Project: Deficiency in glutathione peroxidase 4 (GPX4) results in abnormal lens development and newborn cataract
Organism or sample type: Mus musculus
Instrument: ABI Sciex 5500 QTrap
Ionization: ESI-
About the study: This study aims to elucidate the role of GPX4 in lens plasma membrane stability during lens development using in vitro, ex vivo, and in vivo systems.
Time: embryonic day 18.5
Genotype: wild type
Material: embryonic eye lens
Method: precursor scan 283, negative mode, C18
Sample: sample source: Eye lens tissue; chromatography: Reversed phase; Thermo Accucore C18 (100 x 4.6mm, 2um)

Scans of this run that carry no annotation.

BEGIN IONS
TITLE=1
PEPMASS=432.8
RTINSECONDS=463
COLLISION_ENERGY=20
156.0 6
172.1 86
205.1 4
214.1 86
241.0 5
267.0 4
269.1 5
283.0 4
289.0 15
305.0 16
307.0 6
309.0 25
311.1 11
313.1 9
316.9 3
318.9 3
325.0 8
327.0 14
329.0 24
333.0 15
345.0 9
349.0 12
353.0 26
353.4 3
365.1 4
367.0 4
369.0 5
372.9 30
384.9 5
387.0 4
389.1 6
392.9 41
412.9 25
414.7 4
414.9 7
432.9 100
END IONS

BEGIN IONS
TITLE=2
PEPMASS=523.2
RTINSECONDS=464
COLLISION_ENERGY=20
313.0 9
314.9 13
317.4 7
319.0 25
323.0 12
325.0 11
331.1 9
333.0 14
334.9 11
337.0 13
339.0 20
342.9 24
347.0 11
357.0 17
358.9 29
361.0 10
375.0 14
376.9 9
378.9 65
383.0 29
396.9 9
398.9 43
403.0 24
414.9 13
416.9 13
418.9 25
420.9 7
422.9 17
439.1 15
442.9 25
458.9 19
462.9 44
482.9 28
502.9 26
522.9 100
523.4 19
END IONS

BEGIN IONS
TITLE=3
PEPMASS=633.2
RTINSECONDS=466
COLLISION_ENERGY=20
301.0 26
311.0 18
319.0 17
335.0 21
353.0 21
355.0 20
361.0 18
362.9 18
365.1 17
379.0 17
384.9 19
388.9 25
397.0 19
400.9 22
405.0 17
408.9 67
429.0 71
431.0 18
442.9 28
448.9 75
450.9 21
452.9 21
464.9 22
469.0 32
473.0 19
488.9 45
493.0 24
509.0 38
512.9 40
524.9 17
532.9 27
552.9 40
572.9 36
592.9 30
612.9 54
632.9 100
END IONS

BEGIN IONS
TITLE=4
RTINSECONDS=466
411.7 100
END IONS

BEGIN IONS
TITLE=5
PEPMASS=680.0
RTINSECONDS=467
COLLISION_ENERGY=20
298.0 18
303.0 8
307.0 8
311.9 11
313.2 20
334.0 18
357.0 41
365.9 5
382.0 8
411.9 14
422.9 11
423.9 5
426.9 8
430.0 5
436.0 20
455.9 32
462.9 8
479.9 16
492.0 9
495.9 18
496.1 8
511.9 22
514.0 28
515.8 16
539.9 8
559.8 9
561.9 8
577.9 8
597.5 7
599.9 28
615.1 12
619.9 38
639.9 8
659.8 54
679.9 100
680.3 24
END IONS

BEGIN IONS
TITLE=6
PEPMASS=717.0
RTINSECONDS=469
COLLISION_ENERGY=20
299.2 21
349.2 19
351.1 21
353.0 30
365.0 22
400.9 19
405.0 32
418.9 20
422.9 22
432.9 24
438.9 36
442.9 43
450.9 19
452.9 26
459.9 20
464.9 35
484.9 20
492.9 33
497.0 33
508.9 20
510.9 42
512.9 41
516.9 22
519.0 19
530.9 22
532.9 43
538.9 24
550.9 25
572.9 28
577.0 30
612.9 20
616.9 36
656.9 20
676.9 36
696.9 71
716.9 100
END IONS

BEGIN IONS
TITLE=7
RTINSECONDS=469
455.0 100
491.0 100
END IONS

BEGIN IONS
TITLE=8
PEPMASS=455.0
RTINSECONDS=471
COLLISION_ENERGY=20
187.0 4
193.0 3
247.0 5
267.0 4
271.1 5
279.0 3
284.9 3
287.1 4
291.0 14
299.0 4
303.0 5
305.0 7
307.0 13
308.9 7
311.0 45
315.0 5
325.0 5
327.0 8
328.9 14
331.0 38
335.0 16
346.9 10
349.0 9
351.0 20
355.0 15
371.0 6
374.9 38
387.0 11
388.9 3
391.0 7
394.9 24
397.0 6
409.2 7
414.9 35
434.9 37
454.9 100
END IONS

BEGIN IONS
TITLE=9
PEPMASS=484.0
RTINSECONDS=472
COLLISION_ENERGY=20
117.2 5
155.0 6
300.0 6
302.0 6
303.9 2
311.2 100
311.8 8
312.3 5
316.0 3
317.9 10
319.0 3
320.0 11
322.1 3
324.0 2
328.1 3
332.0 7
339.9 5
344.0 6
345.9 7
360.0 11
364.0 12
377.9 3
380.0 2
384.1 6
395.9 2
403.9 10
404.1 3
416.0 6
419.9 2
423.9 7
438.2 3
443.9 12
463.9 5
465.9 7
484.0 13
484.2 19
END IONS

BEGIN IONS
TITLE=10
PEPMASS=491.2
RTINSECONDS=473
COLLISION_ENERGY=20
205.0 6
223.1 10
249.0 9
267.0 9
301.0 17
303.0 19
307.0 22
319.0 6
321.0 6
323.0 10
324.9 12
327.0 32
334.9 8
342.9 14
344.9 7
347.0 16
351.0 9
359.0 11
362.9 9
364.9 13
366.9 42
371.0 14
377.0 13
383.0 11
386.9 29
390.9 27
403.0 11
405.0 10
410.9 28
423.0 8
431.0 41
450.9 40
470.9 50
472.8 11
490.9 60
491.2 100
END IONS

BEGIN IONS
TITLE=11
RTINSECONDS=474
421.4 26
490.4 100
505.1 78
516.0 39
539.7 13
559.7 26
END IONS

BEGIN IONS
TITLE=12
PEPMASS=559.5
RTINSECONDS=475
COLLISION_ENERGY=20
172.1 21
281.3 35
282.9 23
301.1 16
304.1 16
307.0 22
309.0 26
311.0 16
316.0 16
329.9 26
331.0 19
336.0 25
348.0 22
354.0 16
356.0 31
368.0 17
371.0 46
375.0 16
376.0 26
394.9 16
397.1 16
401.0 19
413.9 18
423.1 19
433.0 40
435.9 21
439.9 16
459.9 36
479.9 31
500.0 26
518.9 19
519.8 31
538.9 23
539.9 35
559.4 67
559.9 100
END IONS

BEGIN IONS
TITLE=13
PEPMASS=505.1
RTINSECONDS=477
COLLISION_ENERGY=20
299.0 11
303.0 7
311.0 9
313.0 10
315.0 9
317.0 11
319.0 10
321.0 14
323.0 10
325.0 7
328.9 9
331.0 9
337.0 8
338.9 8
341.0 82
345.0 11
353.0 9
356.9 8
359.0 17
361.0 42
365.0 8
379.0 9
380.9 47
384.9 26
401.0 15
404.9 19
415.0 6
417.0 11
421.0 8
424.9 24
445.0 32
459.2 9
464.9 22
484.9 42
486.9 7
504.9 100
END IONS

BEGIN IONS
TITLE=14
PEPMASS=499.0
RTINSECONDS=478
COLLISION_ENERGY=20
301.0 7
305.0 8
307.0 15
309.0 8
311.0 11
313.0 13
315.0 20
319.1 9
323.0 8
325.2 13
326.1 6
329.0 8
333.0 9
335.0 29
350.9 11
353.0 10
355.0 45
356.9 7
359.0 12
371.0 8
373.0 11
375.0 25
377.0 6
378.9 16
391.0 12
393.0 6
394.9 17
398.9 25
411.0 6
412.9 9
415.0 7
419.0 36
438.9 35
458.9 29
478.9 40
498.9 100
END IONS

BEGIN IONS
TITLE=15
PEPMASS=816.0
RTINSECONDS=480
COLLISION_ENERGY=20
172.1 23
299.9 32
302.0 23
311.3 23
323.0 32
330.0 48
362.8 34
374.9 100
377.8 32
401.9 57
410.9 30
443.9 41
462.9 59
473.9 36
475.9 25
478.0 48
491.9 25
514.0 34
518.0 27
545.9 34
556.0 34
587.9 41
591.8 39
595.8 55
596.9 32
600.8 41
614.0 32
624.0 32
632.0 91
635.9 27
676.0 36
690.0 41
716.0 50
740.2 27
755.9 45
775.8 25
END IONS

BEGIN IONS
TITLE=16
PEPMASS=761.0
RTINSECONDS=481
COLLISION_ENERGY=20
299.0 19
334.9 17
343.0 17
355.0 19
413.0 19
430.9 19
450.9 18
453.0 21
457.0 20
468.9 19
476.9 27
488.9 23
490.9 22
493.0 20
496.9 32
507.0 19
508.9 18
516.9 36
534.9 23
536.9 44
554.8 17
556.9 49
576.9 30
596.9 44
600.9 19
617.0 23
620.9 27
636.9 29
640.9 23
660.9 21
680.9 33
700.9 32
720.8 33
740.8 56
760.9 100
761.4 19
END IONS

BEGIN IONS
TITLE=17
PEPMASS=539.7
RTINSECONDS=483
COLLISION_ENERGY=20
243.0 12
263.0 17
283.0 13
303.9 11
307.0 10
314.0 13
323.0 13
325.2 23
328.0 9
334.0 12
336.0 11
351.9 18
354.1 14
355.9 14
366.9 9
374.0 13
376.0 24
394.0 12
395.9 29
400.0 11
408.9 13
416.1 10
419.9 19
432.9 10
435.9 15
439.9 21
454.0 11
459.9 19
479.9 29
493.3 16
499.9 37
500.5 13
519.9 27
521.8 14
539.4 65
539.9 100
END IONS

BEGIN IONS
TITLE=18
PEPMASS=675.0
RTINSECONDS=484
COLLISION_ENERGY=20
315.1 20
317.0 18
325.0 12
334.9 11
337.0 11
354.9 19
357.0 17
372.9 11
374.9 13
385.0 12
396.9 16
407.0 20
410.9 23
414.9 15
418.9 23
422.9 11
424.9 13
431.0 29
443.0 22
450.9 35
462.9 20
470.9 36
489.0 12
490.9 38
494.9 21
511.0 29
514.9 15
530.9 19
534.9 13
554.9 32
574.9 24
594.9 35
614.9 23
634.9 36
654.9 48
674.9 100
END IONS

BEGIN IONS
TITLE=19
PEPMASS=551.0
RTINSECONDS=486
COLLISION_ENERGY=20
150.9 9
307.0 9
311.0 16
313.0 9
317.0 12
319.0 12
326.9 12
337.1 12
341.0 34
345.0 9
347.0 25
347.3 17
363.0 21
366.9 42
375.0 9
378.9 9
380.9 9
382.9 15
387.0 41
388.9 13
404.9 12
406.9 50
410.8 10
423.0 12
426.9 19
430.9 13
445.0 12
446.9 18
450.9 18
470.9 18
490.9 32
510.9 30
523.0 8
530.9 40
532.8 17
550.9 100
END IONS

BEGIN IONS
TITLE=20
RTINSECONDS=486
414.7 78
431.0 100
461.2 44
490.8 22
549.8 28
END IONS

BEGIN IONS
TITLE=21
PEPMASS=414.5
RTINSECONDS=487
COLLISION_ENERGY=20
157.0 7
169.0 7
172.2 13
189.3 6
197.2 18
203.0 6
223.0 9
234.9 9
245.0 9
247.0 11
250.9 20
271.0 8
291.0 20
303.0 8
305.0 7
307.0 25
308.9 8
310.0 6
311.0 59
311.5 7
315.0 30
319.0 9
322.9 9
326.9 13
329.0 9
331.0 22
334.0 15
334.9 54
347.0 13
353.9 9
355.0 100
367.0 7
371.0 11
375.0 89
394.9 83
396.9 13
END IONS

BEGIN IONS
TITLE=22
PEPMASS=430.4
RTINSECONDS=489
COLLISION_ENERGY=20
183.0 9
193.1 11
228.0 10
241.0 20
245.1 16
246.9 13
257.1 9
267.0 24
268.9 12
280.9 11
286.9 27
289.0 9
301.0 26
303.1 14
305.1 14
307.0 100
311.0 21
316.9 58
321.0 59
325.1 30
327.0 28
330.9 63
338.9 22
347.0 57
350.0 27
350.9 49
364.9 10
366.9 14
370.9 63
371.4 10
382.9 28
386.9 13
390.9 97
410.9 89
412.8 98
430.1 26
END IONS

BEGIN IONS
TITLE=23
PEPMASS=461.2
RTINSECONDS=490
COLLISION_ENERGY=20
214.2 10
248.9 17
257.0 9
267.0 12
289.0 7
293.0 8
297.0 8
309.0 17
313.0 16
315.0 10
317.0 45
318.9 10
321.0 9
328.9 16
333.0 17
333.3 6
334.9 17
336.9 24
340.9 14
353.0 29
355.0 15
357.0 19
359.0 8
360.9 31
372.9 13
374.8 15
376.9 13
381.0 41
392.9 8
394.9 6
400.9 56
420.9 49
440.9 55
443.0 8
460.9 100
461.2 56
END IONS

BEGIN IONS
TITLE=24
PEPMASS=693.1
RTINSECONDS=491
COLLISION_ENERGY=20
298.9 5
307.0 5
315.0 5
317.0 8
339.0 8
374.9 6
377.0 6
404.9 5
409.0 6
419.0 6
422.9 8
424.9 14
428.9 7
440.9 9
448.9 8
458.9 9
464.9 5
466.9 5
468.9 16
482.8 7
484.9 8
487.2 15
488.9 9
505.0 7
506.9 6
526.9 7
529.0 7
546.9 6
548.9 8
552.9 6
572.9 6
632.9 10
652.9 7
672.8 9
692.9 18
693.3 100
END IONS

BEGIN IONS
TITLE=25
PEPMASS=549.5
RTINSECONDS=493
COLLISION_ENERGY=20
169.1 23
177.0 32
305.0 17
315.0 16
320.0 29
331.9 15
334.0 16
337.0 26
339.0 22
340.0 14
341.1 70
346.0 19
360.0 41
361.0 13
364.0 21
364.9 21
365.9 26
368.0 16
382.9 15
383.9 13
385.0 38
385.9 17
402.0 25
405.0 21
425.9 16
429.0 29
488.9 18
489.9 29
493.4 20
503.2 38
505.5 55
529.9 28
531.2 100
531.9 21
549.3 51
549.8 57
END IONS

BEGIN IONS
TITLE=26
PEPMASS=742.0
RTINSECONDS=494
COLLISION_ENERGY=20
303.0 13
309.1 13
323.0 68
345.0 12
365.0 18
366.9 18
378.9 21
382.9 17
384.9 21
402.0 23
403.9 14
404.9 13
406.9 16
413.9 23
430.1 16
464.8 13
477.9 49
491.9 31
508.9 14
509.9 12
531.9 18
534.0 16
541.9 55
573.8 16
595.8 12
602.0 23
617.9 26
621.9 48
642.1 16
661.9 79
681.9 19
701.9 16
703.9 13
721.8 26
724.0 27
741.9 100
END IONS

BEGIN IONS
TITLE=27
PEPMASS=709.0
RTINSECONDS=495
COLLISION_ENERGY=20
301.1 13
329.0 18
334.9 21
339.0 13
359.0 16
364.9 17
367.0 14
389.0 15
398.9 25
419.0 16
427.0 13
438.9 13
441.0 16
450.9 15
461.0 25
466.9 27
474.8 13
484.8 14
502.9 14
504.9 40
508.9 15
514.9 16
524.9 22
544.9 39
548.9 17
562.9 13
564.9 45
582.9 15
609.0 31
620.8 34
628.8 41
648.9 17
668.8 31
688.9 39
689.0 14
708.9 100
END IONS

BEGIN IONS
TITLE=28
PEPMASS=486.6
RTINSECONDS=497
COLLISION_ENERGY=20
301.0 7
302.9 40
315.0 8
317.0 7
321.0 13
323.0 68
324.7 6
330.9 9
333.0 11
335.0 9
339.0 6
341.0 19
343.0 39
343.4 8
345.0 9
347.0 9
359.0 7
359.3 7
360.9 7
363.0 52
366.9 17
370.9 6
376.9 6
378.9 12
383.0 21
386.9 26
388.9 14
400.9 6
406.9 21
418.8 13
426.9 46
440.3 12
446.9 21
466.9 55
468.8 9
486.9 100
END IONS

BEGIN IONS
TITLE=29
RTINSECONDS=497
431.3 100
END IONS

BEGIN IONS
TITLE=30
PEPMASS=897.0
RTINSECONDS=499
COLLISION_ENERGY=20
301.0 37
323.0 33
347.0 42
353.0 29
354.9 33
360.9 29
392.9 34
395.0 33
425.0 33
429.0 29
487.0 40
489.0 29
525.1 30
532.9 30
585.0 31
588.9 29
592.9 37
596.9 70
612.9 33
632.9 94
635.1 34
642.8 65
652.9 49
668.9 31
688.9 40
712.9 39
716.9 33
792.7 43
796.7 33
816.9 51
832.8 31
837.0 69
856.9 60
876.9 100
896.8 65
897.0 48
END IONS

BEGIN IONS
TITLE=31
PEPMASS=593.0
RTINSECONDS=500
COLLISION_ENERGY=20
313.0 14
315.0 18
325.1 14
333.1 15
343.0 32
344.9 13
357.0 24
359.0 17
361.0 22
368.9 25
372.9 21
385.1 14
386.9 14
389.0 41
401.0 16
402.9 15
404.9 15
408.9 27
421.0 14
427.0 17
428.9 20
446.9 16
448.9 29
452.9 49
472.9 44
486.9 16
492.9 38
504.9 15
508.9 14
512.9 21
532.9 30
544.9 17
547.3 14
552.9 19
572.9 36
592.9 100
END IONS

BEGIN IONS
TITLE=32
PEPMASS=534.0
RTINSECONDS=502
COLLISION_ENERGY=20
193.1 9
298.0 9
300.0 9
308.0 22
320.1 16
323.9 10
326.0 10
330.0 9
331.9 18
338.1 14
345.9 17
350.0 16
352.0 9
356.0 9
359.9 11
361.0 18
366.0 17
367.9 9
369.9 44
378.0 11
386.0 9
387.9 19
390.0 16
405.9 14
409.9 11
413.9 17
420.0 20
433.9 32
453.9 38
473.9 45
474.3 9
493.9 26
514.0 40
515.9 12
533.9 100
534.3 15
END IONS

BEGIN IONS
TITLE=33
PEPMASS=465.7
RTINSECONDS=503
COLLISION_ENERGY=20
147.0 8
172.1 14
232.0 11
249.2 5
250.0 5
255.9 5
293.1 9
300.9 10
302.0 37
306.0 10
309.9 8
313.0 6
314.0 10
317.9 6
320.1 5
322.0 17
322.5 9
323.0 5
326.0 11
328.1 5
335.9 5
340.0 5
341.9 17
344.0 6
346.0 8
360.0 7
362.1 6
365.9 21
378.0 13
379.9 7
385.9 27
405.9 23
425.9 58
445.9 37
448.0 21
465.9 100
END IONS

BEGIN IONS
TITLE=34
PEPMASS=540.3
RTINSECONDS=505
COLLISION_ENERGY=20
172.1 13
242.9 14
255.0 12
255.3 12
263.0 22
283.0 14
307.0 22
311.1 14
316.0 20
321.0 14
325.1 47
329.0 13
336.0 14
348.0 13
350.9 28
351.9 18
355.0 15
356.9 35
367.0 21
372.0 15
376.0 15
376.9 19
392.0 23
417.0 18
435.9 13
439.9 27
459.9 30
479.9 30
480.9 33
500.0 24
500.9 20
519.9 17
520.9 19
522.1 15
539.9 100
540.4 27
END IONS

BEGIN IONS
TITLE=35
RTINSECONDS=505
449.2 100
END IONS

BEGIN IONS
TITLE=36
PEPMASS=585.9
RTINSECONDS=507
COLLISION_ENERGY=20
309.0 12
310.9 17
316.0 11
320.0 12
322.0 12
328.0 11
336.0 18
342.0 9
344.1 10
353.0 10
358.0 14
360.0 10
370.0 22
373.9 13
376.1 11
378.0 14
379.9 13
384.0 9
401.9 17
419.9 10
425.9 11
441.9 19
445.9 27
457.9 11
459.9 10
462.0 12
463.8 11
466.0 18
485.9 32
505.9 34
512.1 11
525.9 15
540.2 15
545.9 46
565.9 40
585.9 100
END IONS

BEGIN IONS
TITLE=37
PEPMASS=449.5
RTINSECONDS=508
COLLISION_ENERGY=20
193.0 100
193.4 4
197.0 2
213.0 26
217.0 4
233.2 3
256.9 11
274.9 9
280.1 4
298.1 2
306.0 8
308.0 16
322.0 8
324.0 4
335.0 4
335.9 10
343.0 3
344.0 4
346.0 20
349.9 30
361.0 8
366.0 8
369.0 11
388.9 4
389.9 7
403.1 6
405.1 6
408.9 8
409.9 15
413.8 30
428.9 25
429.9 39
431.9 4
449.2 50
449.7 5
449.9 72
END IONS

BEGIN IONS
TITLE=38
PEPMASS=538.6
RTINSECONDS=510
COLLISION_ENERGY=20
307.1 15
315.0 11
317.0 11
325.0 10
329.0 14
331.0 13
333.1 8
335.0 28
337.0 9
341.0 10
343.0 16
347.0 14
351.0 15
354.9 18
367.0 13
369.0 14
374.9 10
375.0 12
380.9 8
387.0 10
391.0 9
393.0 11
394.9 24
398.9 11
412.9 12
414.9 11
418.9 28
430.9 10
433.0 10
434.9 11
438.9 25
458.9 17
479.0 40
498.9 27
518.9 58
538.9 100
END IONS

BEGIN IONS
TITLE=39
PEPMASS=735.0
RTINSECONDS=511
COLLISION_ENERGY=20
325.0 16
349.0 28
377.0 21
381.0 16
385.0 15
396.9 14
402.9 28
430.9 15
438.9 20
442.9 15
450.9 16
462.9 25
470.9 15
480.9 13
490.9 16
497.0 22
502.9 24
505.0 20
509.0 14
530.9 22
546.9 14
550.9 41
554.9 19
570.9 17
590.8 20
595.0 14
610.9 13
615.0 39
634.8 34
650.8 15
654.9 16
674.8 37
694.9 28
714.9 28
734.9 100
735.2 16
END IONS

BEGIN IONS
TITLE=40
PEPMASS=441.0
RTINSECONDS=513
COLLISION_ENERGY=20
183.1 2
213.2 3
223.0 3
257.0 4
261.0 2
267.0 6
273.0 4
277.0 2
297.0 7
299.0 4
301.0 6
303.1 3
311.0 4
313.1 4
315.0 5
317.0 53
319.0 4
321.0 8
325.0 4
333.0 5
335.0 7
337.0 27
339.0 3
341.0 13
353.0 9
354.9 10
356.9 11
361.0 19
376.9 8
381.0 28
395.3 2
397.0 6
401.0 23
420.9 31
423.0 7
440.9 100
END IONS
